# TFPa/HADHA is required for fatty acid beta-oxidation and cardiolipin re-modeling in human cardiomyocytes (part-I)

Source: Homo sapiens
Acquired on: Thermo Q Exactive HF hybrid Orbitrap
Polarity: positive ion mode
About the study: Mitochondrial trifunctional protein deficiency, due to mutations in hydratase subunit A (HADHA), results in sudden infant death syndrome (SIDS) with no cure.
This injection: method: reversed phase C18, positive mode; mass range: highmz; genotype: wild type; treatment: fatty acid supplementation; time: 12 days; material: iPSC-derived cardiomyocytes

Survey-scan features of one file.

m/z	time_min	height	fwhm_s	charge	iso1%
1496.4504	8.93	2.0e5	5	-	-
1499.4202	8.93	1.2e5	2	1	105
1543.3990	8.93	1.1e5	3	-	-
1571.3754	8.93	1.1e5	3	-	-
1510.0481	8.93	1.0e5	5	-	-
1579.8941	8.93	9.1e4	7	-	-
1553.3874	8.93	8.9e4	2	2	111
1549.8825	8.93	8.8e4	1	1	115
1531.9005	8.93	8.8e4	3	-	-
1465.9953	8.93	4.3e4	3	-	-
1491.9229	8.93	2.0e5	4	-	-
1510.4112	8.93	1.4e5	3	2	246
1568.8720	8.93	9.0e4	4	-	-
1563.3858	8.93	7.1e4	1	-	-
1550.3873	8.93	6.9e4	1	2	148
1512.9166	8.93	2.6e5	6	-	-
1574.3838	8.93	1.5e5	6	-	-
1479.9429	8.93	1.2e5	2	-	-
1484.9563	8.93	8.8e4	5	-	-
1565.9044	8.93	6.8e4	1	1	117
1592.8711	8.93	6.7e4	7	-	-
1509.4173	8.93	6.1e4	1	-	-
1509.9109	8.94	3.2e5	8	-	-
1544.8992	8.94	2.1e5	5	2	144
1483.4508	8.94	1.9e5	6	1	65
1521.4023	8.94	1.8e5	3	-	-
1633.8422	8.94	1.7e5	8	-	-
1583.9147	8.94	1.1e5	1	-	-
1524.4133	8.94	1.0e5	4	1	52
1572.8814	8.94	8.8e4	3	-	-
1542.9066	8.94	8.3e4	2	-	-
1551.3873	8.94	8.0e4	2	-	-
1573.3816	8.94	7.1e4	3	-	-
1580.3686	8.94	6.9e4	4	1	96
1524.9057	8.94	6.6e4	5	-	-
1469.4471	8.94	5.9e4	4	-	-
1611.3492	8.94	5.4e4	1	-	-
1606.3750	8.94	7.6e4	1	-	-
1563.8900	8.94	7.4e4	7	-	-
1593.3711	8.94	6.3e4	2	-	-
1564.3904	8.94	5.8e4	5	-	-
1521.8900	8.94	5.8e4	2	-	-
1542.3986	8.95	8.4e4	5	-	-
1567.8708	8.95	8.3e4	5	-	-
1552.8905	8.95	8.0e4	4	-	-
1561.8697	8.95	6.7e4	4	-	-
1532.3945	8.95	4.6e4	2	1	104
1626.8324	8.95	3.9e4	4	-	-
1575.3848	8.96	1.8e5	6	2	257
1631.8399	8.96	1.4e5	8	1	112
1634.8442	8.96	1.2e5	8	1	97
1577.8934	8.96	1.2e5	8	-	-
1468.2217	8.96	9.5e4	3	-	-
1603.3605	8.96	7.9e4	4	2	130
1605.8711	8.96	6.5e4	4	1	67
1590.8679	8.96	6.1e4	6	-	-
1569.8752	8.96	5.9e4	5	-	-
1544.3989	8.96	5.7e4	2	-	-
1610.8541	8.96	5.5e4	3	1	69
1632.3470	8.96	5.1e4	4	1	116
1501.4186	8.96	5.0e4	4	-	-
1557.4000	8.96	4.9e4	6	-	-
1635.3440	8.96	4.1e4	2	2	290
1628.8426	8.96	3.9e4	3	2	100
1515.4323	8.97	1.2e5	6	-	-
1584.9180	8.97	9.0e4	3	-	-
1585.3816	8.97	6.7e4	5	-	-
1535.4107	8.97	6.4e4	6	-	-
1591.9023	8.97	6.1e4	3	-	-
1565.3984	8.97	5.2e4	4	-	-
1664.8393	8.97	3.9e4	5	-	-
1548.8721	8.97	3.8e4	2	-	-
1614.3658	8.97	5.4e4	7	-	-
1506.9432	8.98	3.9e5	11	2	125
1588.3940	8.98	1.6e5	6	1	76
1559.9180	8.98	1.3e5	6	1	42
1586.8912	8.98	9.5e4	5	-	-
1578.8951	8.98	8.4e4	9	-	-
1618.3710	8.98	7.7e4	6	-	-
1605.3677	8.98	7.4e4	6	-	-
1645.3465	8.98	5.7e4	5	1	123
1595.3729	8.98	5.5e4	3	-	-
1598.3878	8.98	4.5e4	5	-	-
1626.3668	8.98	4.5e4	3	-	-
1523.8983	8.98	4.1e4	5	-	-
1607.8770	8.98	4.1e4	4	1	83
1530.4393	8.99	2.4e5	4	-	-
1587.8942	8.99	1.8e5	6	-	-
1514.9312	8.99	1.7e5	9	-	-
1557.9120	8.99	1.6e5	6	2	125
1589.8895	8.99	9.8e4	3	-	-
1593.8746	8.99	8.0e4	7	1	104
1525.9176	8.99	7.7e4	3	2	162
1537.9281	8.99	7.3e4	6	-	-
1636.8639	8.99	6.8e4	8	1	80
1523.4146	8.99	6.5e4	5	-	-
1527.9270	8.99	6.0e4	5	-	-
1642.8641	8.99	5.6e4	3	-	-
1579.3974	8.99	5.5e4	5	-	-
1675.3301	8.99	5.3e4	6	-	-
